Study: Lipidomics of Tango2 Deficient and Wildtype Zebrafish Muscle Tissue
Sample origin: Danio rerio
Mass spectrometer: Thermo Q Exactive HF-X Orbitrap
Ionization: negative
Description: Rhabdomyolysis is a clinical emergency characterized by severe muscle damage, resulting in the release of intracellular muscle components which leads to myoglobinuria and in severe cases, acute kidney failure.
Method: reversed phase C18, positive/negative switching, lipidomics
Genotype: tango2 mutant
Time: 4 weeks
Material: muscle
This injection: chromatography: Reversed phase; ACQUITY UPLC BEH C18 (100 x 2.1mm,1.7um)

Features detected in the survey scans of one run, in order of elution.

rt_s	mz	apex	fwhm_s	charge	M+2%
649	1560.1406	2.0e6	5	-	-
649	1598.1711	1.6e6	11	-	-
649	913.5849	1.4e6	5	-	-
649	816.5796	1.3e6	11	-	-
649	579.0532	5.4e5	14	-	-
650	886.6231	1.9e6	9	1	-
650	898.5812	1.7e6	8	1	-
650	771.5181	1.2e6	11	-	-
650	850.5630	7.7e5	14	-	-
651	279.2330	7.8e5	5	-	-
651	765.5655	6.6e5	9	-	-
651	752.5241	6.4e5	10	-	-
652	283.2643	1.6e6	8	-	-
652	1476.1071	1.6e6	9	1	-
652	766.1450	1.3e6	5	-	-
652	691.6624	5.0e5	25	-	-
652	481.0097	4.7e5	13	-	-
654	784.5143	2.0e6	6	1	-
654	1586.1558	1.6e6	5	1	-
654	303.2332	1.5e6	8	-	-
654	782.5506	1.2e6	8	-	-
654	1558.0919	1.2e6	5	1	-
654	753.5440	1.2e6	20	-	-
654	766.9224	1.2e6	6	-	-
654	889.5839	1.0e6	13	-	-
654	1500.1091	9.6e5	8	1	-
655	269.2488	7.5e5	12	-	-
655	822.5322	6.6e5	26	-	-
656	786.5318	1.6e6	56	1	-
656	852.6175	1.5e6	14	-	-
656	1609.1414	1.1e6	18	-	-
656	667.5176	1.0e6	10	-	-
658	236.9958	4.9e5	26	-	-
659	1610.1583	2.2e6	8	1	53
659	535.5221	1.5e6	11	-	-
659	1655.2116	9.1e5	8	1	-
659	1630.2010	8.2e5	10	-	-
659	887.6275	6.8e5	9	-	-
659	571.4993	5.9e5	10	-	-
659	1583.1772	4.2e5	17	-	-
